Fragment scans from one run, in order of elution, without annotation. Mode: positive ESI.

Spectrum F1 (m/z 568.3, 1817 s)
100.0 100
130.1 19
214.1 6
214.9 10
217.1 8
233.1 7
266.8 15
270.9 7
270.9 6
276.9 7
304.9 6
319.3 6
323.1 8
334.3 7
337.4 13
338.4 9
348.8 6
360.8 6
362.8 9
378.7 7
390.9 9
391.2 7
391.8 8
406.9 7
424.8 9
430.8 10
457.7 7
469.8 7

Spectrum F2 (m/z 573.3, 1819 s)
206.9 2
218.9 2
231.9 2
239.9 2
271.1 3
289.8 2
308.4 3
314.8 1
317.9 3
328.9 6
338.8 2
343.1 27
343.8 2
344.1 10
365.8 2
368.8 1
378.6 1
378.8 2
425.8 2
429.2 1
432.9 2
450.3 2
456.8 2
485.2 2
501.2 14
502.2 4
573.3 100
573.5 2

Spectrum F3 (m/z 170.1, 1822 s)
100.4 21
100.7 15
120.2 13
120.8 12
122.9 32
130.0 12
131.2 12
133.0 42
140.9 100
146.6 13
152.3 13
169.8 11

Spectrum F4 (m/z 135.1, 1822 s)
101.0 90
102.6 31
104.2 27
104.8 29
104.9 100
105.1 32
109.9 34
119.7 23
123.2 29

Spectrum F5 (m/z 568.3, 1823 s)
100.0 100
101.1 23
117.1 8
118.9 11
118.9 5
141.1 5
148.9 4
157.0 10
160.9 8
181.0 7
202.0 5
205.9 6
239.1 4
244.9 5
278.2 7
297.0 8
300.8 7
347.9 5
348.9 5
352.8 4
375.8 8
378.1 10
383.0 7
392.9 6
397.0 4
400.8 4
403.8 8
446.8 4

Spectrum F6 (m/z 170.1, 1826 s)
101.0 24
101.0 12
102.0 100
119.0 13
129.3 12
132.6 12
136.7 12
141.9 14
153.4 15
155.6 12
158.3 11
161.2 23
166.4 11

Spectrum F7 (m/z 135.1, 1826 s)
103.1 25
103.7 10
120.1 100
120.1 22
133.0 10

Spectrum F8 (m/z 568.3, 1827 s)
100.0 100
101.0 20
118.9 12
120.9 9
138.0 7
140.9 8
163.0 6
207.9 9
245.9 6
317.8 8
317.8 6
330.4 7
342.9 14
351.8 12
368.8 6
373.9 11
374.3 6
376.8 9
376.9 11
381.2 8
381.4 8
383.9 7
384.8 8
403.8 10
418.8 9
422.8 6
423.8 6
523.0 6

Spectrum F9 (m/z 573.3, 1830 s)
116.9 4
198.9 3
244.9 2
270.9 2
271.1 5
287.0 3
290.8 2
315.9 2
338.8 2
339.8 3
343.1 35
343.8 3
344.1 5
345.2 2
350.3 2
353.3 2
361.3 2
373.8 3
387.8 3
394.8 3
415.2 2
434.3 2
481.4 2
485.2 2
501.2 17
502.2 3
573.3 100
573.5 2

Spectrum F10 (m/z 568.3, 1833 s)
100.0 100
101.0 10
118.9 11
143.0 4
164.9 5
172.9 5
172.9 5
188.9 6
200.9 5
229.0 7
290.3 7
292.8 4
325.8 5
329.3 7
342.8 6
356.8 7
362.4 9
363.3 5
365.2 6
397.8 9
402.2 4
406.9 5
432.8 7
449.3 9
457.7 5
490.2 6
534.8 5
535.7 6

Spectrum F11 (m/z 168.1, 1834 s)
101.0 24
101.7 10
102.0 100
103.0 14
103.4 7
114.1 10
129.0 7
130.1 59
132.6 7
134.3 7
145.4 7
153.3 7
154.1 15
154.4 8

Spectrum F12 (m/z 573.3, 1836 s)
116.9 1
118.9 3
200.9 2
216.9 1
271.1 3
306.4 2
308.8 2
309.9 2
323.9 2
328.8 2
336.3 2
339.8 2
343.1 28
344.1 2
345.1 1
345.3 2
358.8 3
375.8 2
422.8 2
485.2 2
501.2 19
502.2 7
504.7 2
510.3 2
573.3 100
573.4 1
573.6 1
573.6 1

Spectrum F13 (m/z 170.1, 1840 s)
103.0 100
106.4 9
107.4 11
109.1 9
110.0 8
131.0 33
133.0 21
140.8 9
145.7 9
163.7 12
164.4 10
167.2 9

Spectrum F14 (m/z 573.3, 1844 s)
101.1 3
144.9 1
215.9 2
216.9 1
270.9 2
271.1 4
289.1 1
307.8 1
307.8 2
312.8 1
325.1 1
327.3 2
332.9 2
341.9 2
343.1 32
344.1 7
345.1 2
345.1 2
406.8 3
425.9 1
429.2 1
447.7 1
455.2 2
461.3 1
501.2 9
502.2 4
573.3 100
573.4 1

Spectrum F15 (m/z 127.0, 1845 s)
105.5 71
108.1 61
109.3 90
111.0 100

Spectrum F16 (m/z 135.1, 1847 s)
101.0 17
101.3 16
103.1 71
103.2 9
103.3 12
104.2 14
107.6 25
120.1 100
121.1 15
121.1 13

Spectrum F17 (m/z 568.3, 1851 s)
100.0 100
101.0 9
116.9 7
118.9 7
119.9 7
160.9 9
186.9 10
207.1 9
210.9 7
228.8 6
235.1 8
259.9 6
270.9 10
295.8 8
329.9 9
333.8 13
339.8 11
355.9 7
379.8 9
386.8 8
399.7 18
419.8 6
426.7 8
451.8 7
452.8 6
460.8 6
462.8 10
476.7 16

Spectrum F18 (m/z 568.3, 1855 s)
100.0 100
117.1 8
130.9 10
162.9 6
176.1 16
187.1 6
221.1 6
235.0 7
272.9 6
292.9 13
311.8 9
324.9 8
334.9 6
337.0 8
342.9 6
345.8 13
346.9 7
346.9 9
355.3 13
380.8 6
386.9 9
406.8 6
416.9 7
425.1 7
437.8 6
451.2 9
452.2 12
496.8 7

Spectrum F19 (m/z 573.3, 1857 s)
121.0 2
126.9 2
134.9 2
145.1 2
171.9 2
261.9 2
270.9 2
271.1 4
332.4 4
343.1 27
343.3 2
344.1 8
349.9 1
357.9 1
378.8 2
381.2 2
392.2 2
400.8 3
413.2 1
418.8 2
457.1 4
458.8 2
485.2 4
501.1 2
501.2 14
502.3 2
522.8 2
573.3 100

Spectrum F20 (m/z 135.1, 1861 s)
100.6 11
105.0 69
107.9 100
113.8 9
126.2 10
128.2 9
134.9 62
135.0 13

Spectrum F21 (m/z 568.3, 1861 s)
100.0 100
100.1 9
100.2 10
116.9 17
125.0 8
143.1 14
167.1 27
209.9 12
244.9 10
246.9 23
250.9 10
288.8 9
346.9 31
352.8 11
354.3 29
354.8 16
359.8 14
371.8 11
374.4 10
382.8 8
388.8 8
391.8 10
434.9 9
442.8 15
446.2 12
462.9 8
465.8 12
499.7 10

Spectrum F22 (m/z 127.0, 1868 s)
101.7 29
104.9 100
105.7 30
111.4 29
113.2 28
116.6 31
119.6 34
126.6 28
127.1 28

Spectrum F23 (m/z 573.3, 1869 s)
146.0 3
173.8 2
184.0 2
213.9 2
216.9 2
227.9 2
248.9 2
270.9 2
271.1 8
305.9 3
328.8 2
334.8 2
343.1 30
344.1 4
345.1 4
376.8 2
390.3 2
436.8 2
440.8 2
450.7 2
454.8 2
485.2 4
493.8 2
501.2 9
502.2 5
516.3 2
573.3 100
573.6 2

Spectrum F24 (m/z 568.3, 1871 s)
100.0 100
117.1 13
124.9 8
133.1 8
139.0 10
140.0 8
142.9 12
143.1 11
148.0 15
158.9 8
235.0 10
260.9 7
268.9 9
334.8 8
356.9 15
361.8 10
361.9 7
370.9 12
376.8 10
382.4 13
400.8 15
420.8 15
421.4 10
436.8 8
442.2 7
468.8 11
470.8 8
522.8 17

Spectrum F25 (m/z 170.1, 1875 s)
101.0 55
103.0 100
103.0 10
104.5 13
105.8 29
108.3 10
120.6 14
120.9 96
121.0 10
127.0 18
130.1 38
134.7 10
137.0 10
146.9 10
149.1 11
158.8 12

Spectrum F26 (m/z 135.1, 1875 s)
100.7 8
101.0 25
105.0 100
109.4 13
115.0 11
120.1 29
121.1 21
121.3 8
123.7 10
123.8 8

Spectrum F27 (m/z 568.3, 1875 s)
100.1 100
101.0 7
143.1 20
194.9 8
226.9 5
231.0 5
278.9 6
302.4 13
303.9 8
304.3 8
308.4 4
310.9 7
313.3 7
318.4 7
336.4 5
338.1 6
338.3 10
361.3 6
361.8 6
378.8 4
383.8 8
388.9 7
404.3 7
404.8 10
417.8 7
453.8 6
456.8 8
544.7 7

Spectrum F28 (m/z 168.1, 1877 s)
105.7 17
111.0 39
113.0 26
122.1 100
122.2 13
133.0 40
141.0 17
144.0 38
147.1 13
158.8 14
158.8 10

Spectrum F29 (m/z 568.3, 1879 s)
100.0 100
101.0 13
115.0 8
126.9 11
129.0 11
135.1 10
142.9 10
151.0 11
155.0 8
174.9 7
181.1 11
188.9 11
198.9 9
200.9 11
216.9 16
294.8 8
342.4 13
354.8 8
372.8 10
374.8 9
381.8 8
383.8 9
392.7 9
402.7 8
423.3 12
449.8 9
452.2 11
498.3 12

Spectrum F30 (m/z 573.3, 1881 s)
118.9 2
119.9 2
120.9 4
145.0 2
184.0 2
213.9 2
232.8 2
239.1 2
269.1 2
271.1 2
278.2 2
292.9 2
301.1 2
325.1 2
343.1 33
344.1 3
345.9 2
370.9 2
374.8 2
431.2 3
484.3 2
495.8 1
501.2 11
502.2 8
527.2 3
573.3 100
573.4 2
573.5 2

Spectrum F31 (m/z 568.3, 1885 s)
100.0 100
101.0 21
109.0 10
113.0 6
118.9 6
178.0 8
192.9 10
198.9 8
245.8 7
245.9 6
270.9 6
282.9 7
285.0 8
292.8 6
300.9 8
316.7 8
348.3 14
364.8 7
370.0 8
377.3 6
387.5 8
398.8 6
403.3 7
419.4 7
461.3 7
490.8 7
540.2 7
542.7 7

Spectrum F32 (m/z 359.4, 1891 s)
102.1 22
104.1 4
126.9 3
146.1 100
146.3 2
147.1 13
155.0 2
161.9 3
198.9 2
204.4 2
212.2 11
214.3 2
270.3 35
271.3 9
272.3 2

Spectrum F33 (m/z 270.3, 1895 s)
101.0 13
103.0 10
105.0 10
108.0 11
109.0 100
109.1 20
110.0 24
111.0 23
111.0 9
112.0 13
113.0 63
115.0 15
117.0 12
120.9 9
121.0 82
121.9 13
123.0 18
128.9 38
135.0 17
139.0 29
139.9 13
142.9 17
144.9 12
147.0 20
157.0 18
157.0 14
170.0 13
212.2 14

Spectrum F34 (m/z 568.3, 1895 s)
100.0 100
101.1 15
101.5 11
102.1 7
112.0 7
114.1 8
118.9 10
129.0 8
129.0 7
143.1 27
191.9 5
198.9 6
212.2 14
249.0 11
294.1 5
302.9 9
303.8 8
310.1 8
319.9 6
322.3 6
344.3 6
357.8 7
362.3 9
392.3 5
418.8 9
468.7 8
470.8 15
479.3 5

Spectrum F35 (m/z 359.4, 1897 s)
100.1 4
102.1 16
104.1 3
146.1 100
146.3 2
147.1 10
212.2 13
214.2 2
270.3 20
271.3 2

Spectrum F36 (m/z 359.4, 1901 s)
102.1 14
146.1 100
147.1 12
212.2 10
270.3 26
271.3 7

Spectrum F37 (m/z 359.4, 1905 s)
100.1 2
102.1 20
146.1 100
146.3 2
147.1 12
212.2 9
270.3 19
271.3 4

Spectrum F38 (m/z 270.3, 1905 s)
105.0 17
105.0 16
109.0 100
110.0 69
111.0 65
112.0 20
113.0 92
115.0 17
121.0 64
121.0 13
121.9 17
123.0 17
126.9 34
128.9 30
129.0 31
130.9 13
134.9 14
134.9 20
139.0 44
139.9 32
140.9 49
146.9 15
159.4 15
162.9 14
168.9 15
179.9 14
212.2 21
224.9 33

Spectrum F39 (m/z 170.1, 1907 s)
101.0 100
101.1 10
103.2 19
107.5 9
114.0 9
116.0 17
120.3 9
134.8 9
135.0 9
139.8 9
142.5 9
144.9 49
151.8 10
163.1 10
169.8 9

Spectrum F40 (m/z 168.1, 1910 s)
100.4 7
101.1 20
109.0 100
109.4 15
110.5 9
131.0 41
134.3 7
142.3 9
144.3 9
145.0 11
146.6 8
152.8 7
161.1 7

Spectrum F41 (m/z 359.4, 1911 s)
100.1 2
102.1 20
103.1 2
146.1 100
146.3 2
147.1 8
148.1 2
196.9 2
212.2 11
214.3 2
270.3 28
271.3 4

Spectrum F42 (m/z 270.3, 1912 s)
104.1 13
105.0 16
109.0 90
110.0 25
111.0 37
112.0 9
113.0 100
116.0 9
118.9 14
121.0 53
123.0 16
123.0 9
124.1 10
125.0 11
126.1 10
128.9 17
131.0 11
138.0 16
139.0 20
141.0 15
141.0 16
143.9 9
157.0 13
160.9 17
164.9 9
171.9 9
172.9 11
244.9 10

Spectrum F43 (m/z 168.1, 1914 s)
101.0 100
104.1 8
110.8 10
121.0 16
121.8 11
123.4 8
126.5 8
128.1 34
160.9 27

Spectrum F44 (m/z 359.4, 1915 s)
100.1 3
102.1 18
104.1 5
146.1 100
147.1 14
170.9 3
212.2 10
213.2 3
270.3 19
271.3 8

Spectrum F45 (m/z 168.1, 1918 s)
101.9 12
103.0 100
103.0 13
103.1 10
104.5 8
105.4 7
111.0 20
113.0 35
115.7 8
142.8 9
147.8 12
158.0 10
159.1 8
161.0 10
164.1 8

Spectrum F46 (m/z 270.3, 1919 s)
100.9 11
100.9 11
104.1 16
109.0 100
109.1 17
110.0 26
111.0 28
112.0 30
113.0 36
116.0 26
121.0 99
121.9 15
122.9 26
123.0 39
126.1 9
126.9 14
127.0 11
129.0 31
129.0 9
138.9 13
139.0 42
139.9 12
141.0 14
151.0 19
162.9 12
164.9 13
177.0 15
204.9 13

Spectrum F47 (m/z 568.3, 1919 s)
100.0 100
101.0 5
101.0 15
108.0 5
118.9 8
175.8 6
179.0 8
187.1 5
198.9 12
214.9 8
216.9 6
222.9 12
260.8 9
267.0 7
275.8 6
287.0 7
288.8 6
293.9 5
334.9 11
335.0 5
347.8 6
363.1 5
380.8 7
402.8 5
413.3 10
424.8 6
436.5 5
458.7 10

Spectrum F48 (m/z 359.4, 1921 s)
102.1 23
103.1 2
104.1 3
118.9 2
146.1 100
147.1 16
199.0 3
212.2 13
213.2 3
270.3 21
271.3 4

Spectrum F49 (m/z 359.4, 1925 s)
102.1 24
102.9 2
104.1 3
109.0 3
146.1 100
146.3 2
147.1 9
196.9 2
200.9 3
204.9 2
212.2 9
213.2 2
214.2 2
216.3 2
270.3 23
271.3 4

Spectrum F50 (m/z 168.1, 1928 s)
110.9 13
125.7 4
127.0 10
129.1 8
142.5 3
144.2 3
152.0 3
153.7 3
168.0 100
168.1 18
168.1 31
168.2 9
168.3 3
168.4 4

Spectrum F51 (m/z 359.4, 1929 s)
100.1 4
102.1 12
103.1 2
104.1 3
145.9 2
146.1 100
146.9 2
147.1 9
148.1 3
155.0 3
174.9 2
180.9 3
188.9 2
196.9 2
199.0 2
201.9 3
212.2 12
213.2 3
214.3 4
236.9 4
270.3 21
271.3 9
272.3 3
273.9 3

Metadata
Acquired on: 6530 QTOF/MS
Sample: run type: blank
Data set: sildenafil citrate in vitro metabolism data at human, rat, mouse, monkey, dog microsome
Keywords: sildenafil, liver microsome, metabolite, metabolism
